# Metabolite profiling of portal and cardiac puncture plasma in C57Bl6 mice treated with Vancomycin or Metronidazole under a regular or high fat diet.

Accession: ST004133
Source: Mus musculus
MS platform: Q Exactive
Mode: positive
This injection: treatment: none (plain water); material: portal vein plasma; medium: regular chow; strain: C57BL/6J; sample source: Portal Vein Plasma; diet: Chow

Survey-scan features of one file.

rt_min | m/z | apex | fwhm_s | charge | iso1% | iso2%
1.76 | 454.170 | 2.5e5 | 5 | - | - | -
1.76 | 578.385 | 2.5e5 | 2 | - | - | -
1.76 | 119.081 | 2.2e5 | 11 | - | - | -
1.76 | 387.178 | 2.0e5 | 2 | - | - | -
1.77 | 469.238 | 1.9e6 | 4 | 1 | 28 | -
1.77 | 332.204 | 1.6e6 | 4 | 1 | 22 | -
1.77 | 315.178 | 1.3e6 | 9 | - | - | -
1.77 | 357.224 | 1.3e6 | 4 | 1 | 18 | -
1.77 | 375.271 | 1.2e6 | 2 | - | - | -
1.77 | 273.204 | 1.1e6 | 3 | 1 | 18 | -
1.77 | 364.230 | 1.1e6 | 5 | - | - | -
1.77 | 185.116 | 8.9e5 | 3 | - | - | -
1.77 | 306.225 | 6.4e5 | 3 | - | - | -
1.77 | 199.132 | 6.3e5 | 5 | - | - | -
1.77 | 210.148 | 5.2e5 | 3 | - | - | -
1.77 | 249.147 | 3.6e5 | 6 | - | - | -
1.77 | 124.111 | 3.5e5 | 4 | - | - | -
1.77 | 152.106 | 3.4e5 | 3 | - | - | -
1.77 | 270.130 | 2.3e5 | 7 | - | - | -
1.77 | 129.054 | 2.3e5 | 2 | - | - | -
1.77 | 427.230 | 2.2e5 | 2 | - | - | -
1.77 | 508.204 | 2.2e5 | 3 | - | - | -
1.77 | 276.215 | 1.9e6 | 5 | 1 | 17 | -
1.77 | 350.214 | 1.7e6 | 3 | - | - | -
1.77 | 329.147 | 1.2e6 | 4 | 1 | 24 | -
1.77 | 228.158 | 1.2e6 | 3 | - | - | -
1.77 | 318.188 | 9.8e5 | 4 | - | - | -
1.77 | 423.211 | 7.4e5 | 3 | - | - | -
1.77 | 325.197 | 5.6e5 | 4 | - | - | -
1.77 | 642.258 | 4.6e5 | 4 | - | - | -
1.77 | 365.191 | 4.6e5 | 3 | - | - | -
1.77 | 452.273 | 4.0e5 | 3 | - | - | -
1.77 | 631.235 | 3.9e5 | 3 | - | - | -
1.77 | 255.194 | 3.2e5 | 3 | - | - | -
1.77 | 344.203 | 2.6e5 | 3 | - | - | -
1.78 | 390.208 | 2.9e6 | 3 | 1 | 20 | -
1.78 | 357.261 | 1.1e6 | 3 | 1 | 25 | -
1.78 | 364.194 | 9.2e5 | 2 | - | - | -
1.78 | 301.162 | 8.4e5 | 11 | - | - | -
1.78 | 347.167 | 5.9e5 | 2 | - | - | -
1.78 | 333.188 | 5.2e5 | 3 | - | - | -
1.78 | 115.075 | 3.1e5 | 4 | - | - | -
1.78 | 221.116 | 6.3e5 | 5 | - | - | -
1.78 | 251.126 | 5.2e5 | 4 | - | - | -
1.78 | 440.238 | 2.5e5 | 1 | - | - | -
1.79 | 641.255 | 1.0e6 | 3 | - | - | -
1.79 | 97.101 | 8.3e5 | 2 | - | - | -
1.79 | 378.246 | 8.0e5 | 4 | - | - | -
1.79 | 274.163 | 5.3e5 | 2 | - | - | -
1.79 | 295.188 | 5.0e5 | 5 | - | - | -
1.79 | 359.240 | 4.3e5 | 2 | - | - | -
1.79 | 333.152 | 3.2e5 | 2 | - | - | -
1.79 | 451.270 | 2.3e6 | 3 | - | - | -
1.79 | 329.193 | 1.9e6 | 5 | 1 | 19 | -
1.79 | 419.225 | 1.8e6 | 3 | - | - | -
1.79 | 376.193 | 1.4e6 | 3 | - | - | -
1.79 | 304.173 | 1.1e6 | 4 | - | - | -
1.79 | 109.101 | 9.1e5 | 7 | - | - | -
1.79 | 254.137 | 9.0e5 | 3 | - | - | -
1.79 | 311.182 | 8.6e5 | 3 | - | - | -
1.79 | 508.309 | 7.2e5 | 3 | - | - | -
1.79 | 237.110 | 6.8e5 | 2 | - | - | -
1.79 | 421.230 | 6.7e5 | 3 | - | - | -
1.79 | 83.085 | 6.3e5 | 4 | - | - | -
1.79 | 274.199 | 6.1e5 | 10 | - | - | -
1.79 | 268.153 | 5.7e5 | 5 | - | - | -
1.79 | 491.282 | 4.5e5 | 3 | - | - | -
1.79 | 290.157 | 4.5e5 | 2 | - | - | -
1.79 | 293.172 | 4.3e5 | 3 | - | - | -
1.79 | 336.199 | 4.0e5 | 2 | - | - | -
1.79 | 282.168 | 3.6e5 | 7 | - | - | -
1.79 | 655.271 | 3.1e5 | 3 | - | - | -
1.79 | 298.199 | 3.1e5 | 4 | - | - | -
1.79 | 520.506 | 3.0e5 | 1 | - | - | -
1.79 | 286.199 | 2.6e5 | 5 | - | - | -
1.80 | 320.241 | 1.9e6 | 3 | 1 | 19 | -
1.80 | 406.313 | 1.4e6 | 3 | 1 | 23 | -
1.80 | 221.152 | 1.2e6 | 3 | - | - | -
1.80 | 269.127 | 1.1e6 | 5 | - | - | -
1.80 | 476.282 | 9.2e5 | 3 | - | - | -
1.80 | 409.181 | 8.3e5 | 4 | - | - | -
1.80 | 143.106 | 8.0e5 | 3 | - | - | -
1.80 | 107.085 | 7.0e5 | 5 | - | - | -
1.80 | 473.272 | 6.5e5 | 3 | - | - | -
1.80 | 313.139 | 6.5e5 | 3 | - | - | -
1.80 | 341.230 | 6.4e5 | 2 | - | - | -
1.80 | 207.137 | 5.1e5 | 8 | - | - | -
1.80 | 362.178 | 4.8e5 | 2 | - | - | -
1.80 | 479.198 | 4.8e5 | 2 | - | - | -
1.80 | 395.164 | 4.4e5 | 2 | - | - | -
1.80 | 276.171 | 4.1e5 | 2 | - | - | -
1.80 | 181.121 | 3.9e5 | 6 | - | - | -
1.80 | 444.305 | 3.2e5 | 1 | - | - | -
1.80 | 316.209 | 2.0e5 | 3 | - | - | -
1.80 | 455.222 | 1.5e6 | 3 | 1 | 28 | -
1.80 | 441.206 | 1.4e6 | 3 | 1 | 25 | -
1.80 | 225.147 | 1.3e6 | 6 | 1 | 12 | -
1.80 | 120.088 | 8.8e5 | 11 | - | - | -
1.80 | 453.165 | 6.5e5 | 3 | - | - | -
1.80 | 538.516 | 6.2e5 | 2 | - | - | -
